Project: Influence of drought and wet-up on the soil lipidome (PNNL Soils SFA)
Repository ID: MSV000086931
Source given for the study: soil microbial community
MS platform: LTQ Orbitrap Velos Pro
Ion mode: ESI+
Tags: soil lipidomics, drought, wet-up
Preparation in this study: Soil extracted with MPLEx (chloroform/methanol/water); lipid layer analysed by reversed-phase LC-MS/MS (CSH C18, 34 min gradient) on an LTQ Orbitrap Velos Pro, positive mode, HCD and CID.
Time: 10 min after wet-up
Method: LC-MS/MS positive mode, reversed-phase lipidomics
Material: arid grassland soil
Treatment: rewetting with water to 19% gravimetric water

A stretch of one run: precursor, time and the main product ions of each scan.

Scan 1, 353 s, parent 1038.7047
201.1230 / 25
296.1959 / 49
314.2065 / 33
379.2370 / 17
384.3093 / 21
394.2956 / 29
397.2429 / 14
412.3049 / 18
463.3164 / 20
478.3055 / 19
481.3267 / 53
496.3160 / 32
499.3325 / 24
548.4095 / 14
566.4130 / 47
581.3997 / 20
591.3889 / 44
594.4056 / 24
609.3945 / 100
612.4269 / 14
627.4046 / 27
790.5459 / 17

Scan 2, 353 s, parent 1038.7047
558.4536 / 5
609.4106 / 29
627.4908 / 100
645.4432 / 4
889.6859 / 4
907.7121 / 6
969.5846 / 2
1002.6971 / 4
1006.8785 / 4
1020.7371 / 40
1021.6301 / 5

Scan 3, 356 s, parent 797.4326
223.0336 / 3
274.1104 / 5
374.2354 / 3
384.2178 / 5
518.3107 / 5
535.3231 / 21
536.3141 / 6
553.3410 / 4
600.3686 / 5
630.3593 / 38
646.3773 / 8
650.3725 / 3
665.3922 / 6
668.4000 / 3
686.3719 / 9
751.4921 / 6
753.4709 / 22
761.5311 / 4
769.5154 / 3
779.4312 / 100
780.4617 / 9
797.4342 / 31

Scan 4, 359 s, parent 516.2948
113.0586 / 4
123.0528 / 4
127.0743 / 3
133.1003 / 11
147.0800 / 19
148.0836 / 6
162.1783 / 3
163.0748 / 9
164.0790 / 8
199.8056 / 4
204.1330 / 3
246.0154 / 4
271.1537 / 7
272.2606 / 4
274.2737 / 6
290.2689 / 100
307.8330 / 3
420.1595 / 4
496.9275 / 3
498.3319 / 5
498.3935 / 5
505.1755 / 4

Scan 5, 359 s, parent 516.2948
274.2049 / 4
290.1849 / 14
351.2285 / 3
352.1902 / 2
414.0527 / 3
430.2813 / 3
448.2375 / 6
460.2147 / 2
480.3640 / 12
481.3212 / 5
484.3909 / 2
498.2654 / 65
499.2720 / 100

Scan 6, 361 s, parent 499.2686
133.0208 / 16
146.9992 / 10
153.0177 / 8
171.0584 / 4
299.1259 / 10
317.1319 / 8
335.1631 / 75
365.1557 / 2
425.2044 / 2
431.2992 / 7
453.2719 / 4
463.2943 / 9
481.2516 / 100
482.1424 / 3

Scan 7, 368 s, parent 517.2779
275.2083 / 3
291.2394 / 3
337.1926 / 3
353.2315 / 19
377.2791 / 8
393.2964 / 3
397.1941 / 2
403.1786 / 3
415.2147 / 4
429.3353 / 5
435.3202 / 2
449.4035 / 10
457.4103 / 2
459.3552 / 5
461.2838 / 20
463.3015 / 5
471.3705 / 3
473.4966 / 2
481.3193 / 21
485.4596 / 3
499.2719 / 100
500.2440 / 28

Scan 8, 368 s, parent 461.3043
307.2370 / 6
325.1740 / 5
327.1769 / 6
335.2023 / 12
337.1553 / 8
339.2007 / 14
341.2626 / 4
351.2068 / 100
353.2190 / 10
359.2016 / 7
363.2742 / 4
365.2321 / 6
377.2301 / 30
379.2327 / 6
391.2287 / 12
393.2424 / 9
405.2418 / 33
415.2498 / 4
419.2800 / 31
425.2565 / 13
433.2911 / 17
443.2921 / 94

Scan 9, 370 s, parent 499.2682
147.0382 / 14
153.0401 / 10
171.0737 / 7
299.1341 / 11
317.1555 / 12
335.1672 / 100
431.2751 / 2
463.3119 / 4
481.2710 / 94

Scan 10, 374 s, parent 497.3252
133.1008 / 11
135.1166 / 26
147.0800 / 22
239.0912 / 39
289.1429 / 18
307.1529 / 20
327.1945 / 13
339.1937 / 15
343.1901 / 13
345.2051 / 15
355.1902 / 18
377.2462 / 14
393.2408 / 12
395.2569 / 29
401.2681 / 26
405.2414 / 19
411.2521 / 18
423.2520 / 34
429.2627 / 39
461.3046 / 68
479.3150 / 94
497.3279 / 100

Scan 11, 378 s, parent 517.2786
335.2245 / 3
347.1625 / 3
353.2455 / 11
377.2085 / 3
413.2195 / 3
415.2509 / 5
429.3453 / 5
431.3178 / 3
433.2416 / 3
445.3439 / 2
447.3469 / 3
449.2405 / 12
459.3160 / 4
461.2640 / 6
463.4032 / 2
465.3038 / 5
471.3024 / 3
472.3985 / 3
481.2855 / 10
499.3003 / 100
500.3759 / 6

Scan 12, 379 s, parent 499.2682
123.1236 / 4
147.0389 / 21
153.0288 / 18
171.0545 / 9
299.1105 / 16
317.1360 / 20
335.1458 / 91
481.2658 / 100

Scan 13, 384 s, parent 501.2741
111.0798 / 2
123.0801 / 11
124.0834 / 6
147.0801 / 100
148.0834 / 67
149.0864 / 18
153.0907 / 6
154.0938 / 4
171.1015 / 2
263.1272 / 3
465.2995 / 2

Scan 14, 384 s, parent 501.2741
147.0229 / 9
148.0440 / 5
153.1031 / 8
154.0296 / 4
171.0922 / 3
172.0786 / 2
299.1133 / 2
300.1014 / 4
301.1747 / 4
317.1689 / 3
318.1206 / 5
319.1382 / 6
335.1586 / 8
336.1707 / 20
337.1380 / 26
371.2865 / 2
447.2457 / 4
455.4039 / 7
465.2856 / 16
481.2718 / 2
483.2450 / 100

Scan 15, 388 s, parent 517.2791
305.1950 / 5
353.2572 / 4
361.1719 / 3
377.2159 / 25
381.1162 / 9
391.0543 / 3
393.1657 / 15
413.3019 / 4
415.3101 / 5
429.2517 / 8
431.2777 / 6
433.3399 / 5
447.3682 / 5
449.2372 / 61
459.3501 / 3
461.2775 / 100
463.3148 / 7
471.4263 / 3
472.3526 / 3
481.2842 / 14
499.2311 / 99
500.3226 / 7

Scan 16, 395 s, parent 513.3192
113.0593 / 27
133.1010 / 27
135.1167 / 36
147.0800 / 77
251.0908 / 100
277.1427 / 49
287.1268 / 27
289.1430 / 28
293.1373 / 26
305.1368 / 39
343.1901 / 21
355.1907 / 26
359.1846 / 25
393.2407 / 42
409.2346 / 23
411.2519 / 37
421.2361 / 26
427.2464 / 31
459.2883 / 26
477.2991 / 77
495.3104 / 80
513.3151 / 89

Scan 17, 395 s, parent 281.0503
165.2017 / 4
179.0690 / 2
225.1244 / 13
235.1305 / 5
245.1476 / 23
246.1333 / 9
262.2863 / 5
263.1714 / 100
264.1862 / 23

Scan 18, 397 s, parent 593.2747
401.1800 / 1
455.2957 / 1
457.2444 / 2
465.3272 / 1
469.2466 / 2
491.4666 / 1
507.2043 / 2
509.3206 / 1
519.3476 / 1
525.2885 / 5
533.2609 / 3
534.2466 / 1
535.3743 / 1
537.2949 / 2
547.4170 / 1
549.4729 / 2
557.3976 / 4
561.3436 / 1
574.6720 / 6
575.4109 / 23
576.4220 / 3
593.2833 / 100

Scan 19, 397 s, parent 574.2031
290.2017 / 8
291.2660 / 9
311.1493 / 8
369.2377 / 11
447.2524 / 8
485.3742 / 7
489.2023 / 7
501.2793 / 9
505.2952 / 16
506.2851 / 8
515.3630 / 76
516.3585 / 45
517.3020 / 9
529.3478 / 11
537.4294 / 14
538.4108 / 15
539.4122 / 8
545.5495 / 6
546.3430 / 16
555.3750 / 100
556.4246 / 99
557.3810 / 14

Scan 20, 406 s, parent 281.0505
165.1114 / 4
175.2013 / 2
179.1747 / 3
184.1185 / 3
225.1464 / 2
245.1881 / 39
246.2175 / 13
253.2336 / 2
263.2348 / 100
264.2137 / 33

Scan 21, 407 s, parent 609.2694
473.3474 / 4
496.3394 / 4
507.2737 / 6
523.3309 / 6
525.3965 / 6
537.3889 / 4
540.3882 / 6
541.3451 / 24
549.4417 / 5
550.3722 / 8
551.4202 / 7
553.3233 / 9
563.4101 / 4
564.4572 / 4
565.4335 / 7
573.4399 / 11
577.3403 / 5
581.4844 / 4
590.5652 / 36
591.4067 / 100
592.3969 / 8
599.9676 / 4

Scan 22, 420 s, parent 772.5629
95.0847 / 3
97.1005 / 5
109.1007 / 5
111.1165 / 3
121.1012 / 2
123.1169 / 4
133.1006 / 3
149.1325 / 4
155.1423 / 3
163.1477 / 2
165.1271 / 3
245.2258 / 15
253.2518 / 4
263.2363 / 22
280.2620 / 12
281.2467 / 18
298.2734 / 18
299.2574 / 7
307.1081 / 14
363.1709 / 100
419.2336 / 30
475.2968 / 5

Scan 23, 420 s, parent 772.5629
245.1978 / 3
263.2632 / 7
280.1968 / 17
281.3108 / 3
298.2159 / 88
419.3057 / 5
475.2993 / 33
704.4866 / 2
736.4059 / 4
737.5236 / 2
752.9355 / 4
754.4892 / 100
755.4951 / 6

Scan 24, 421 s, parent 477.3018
107.0855 / 2
135.1172 / 2
251.0429 / 2
252.0493 / 4
253.0533 / 2
307.1089 / 10
308.1120 / 31
309.1143 / 27
341.1729 / 2
351.2294 / 2
363.1738 / 7
364.1746 / 60
365.1772 / 100
391.2311 / 3
393.2414 / 4
419.2221 / 3
421.2384 / 12
459.2864 / 5
477.3026 / 28

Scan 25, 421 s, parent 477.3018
363.1634 / 2
364.1921 / 7
365.1888 / 10
393.1934 / 2
419.2758 / 3
420.2941 / 30
421.2527 / 100
459.3312 / 12

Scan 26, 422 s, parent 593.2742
457.1913 / 3
469.3297 / 4
480.5515 / 3
491.4047 / 4
507.4145 / 3
509.3810 / 5
521.4175 / 4
523.5219 / 3
524.3589 / 4
525.3903 / 17
533.3055 / 100
534.2999 / 16
535.4072 / 3
537.2824 / 7
547.4677 / 5
549.4305 / 3
557.4696 / 7
561.4289 / 3
565.4062 / 5
574.6658 / 13
575.4331 / 72
576.4208 / 6

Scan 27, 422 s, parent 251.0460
95.1158 / 4
113.1212 / 3
121.1550 / 2
127.0374 / 3
135.1301 / 4
155.0209 / 5
161.1769 / 3
175.1913 / 3
187.1446 / 4
189.1132 / 6
191.1309 / 2
195.1340 / 16
205.2233 / 26
209.1469 / 8
215.1385 / 19
223.1799 / 13
233.1175 / 100

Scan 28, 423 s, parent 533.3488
329.2353 / 4
397.3103 / 5
407.3113 / 3
409.3940 / 9
421.2653 / 6
431.3147 / 7
445.2897 / 7
447.4012 / 8
449.3268 / 4
463.2772 / 5
465.3415 / 29
473.3784 / 4
475.3192 / 5
477.3430 / 51
487.4672 / 6
491.3990 / 3
497.2760 / 15
505.3944 / 5
514.4894 / 11
515.3685 / 100
516.3798 / 6
533.3453 / 63

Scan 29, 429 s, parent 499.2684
147.0380 / 12
153.0613 / 9
171.0622 / 6
299.1533 / 9
317.1790 / 10
335.1833 / 100
431.2964 / 4
463.2600 / 3
480.4132 / 3
481.2978 / 88

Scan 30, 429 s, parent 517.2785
335.1527 / 5
353.1450 / 23
391.2416 / 3
393.2036 / 6
397.2859 / 3
411.3077 / 4
415.3220 / 4
429.3280 / 6
431.2313 / 5
433.2637 / 3
447.3092 / 4
449.2779 / 17
457.1289 / 5
459.3528 / 4
461.2664 / 12
480.4433 / 3
481.3509 / 15
485.2571 / 4
489.3599 / 3
498.5737 / 8
499.3329 / 100
500.3459 / 9
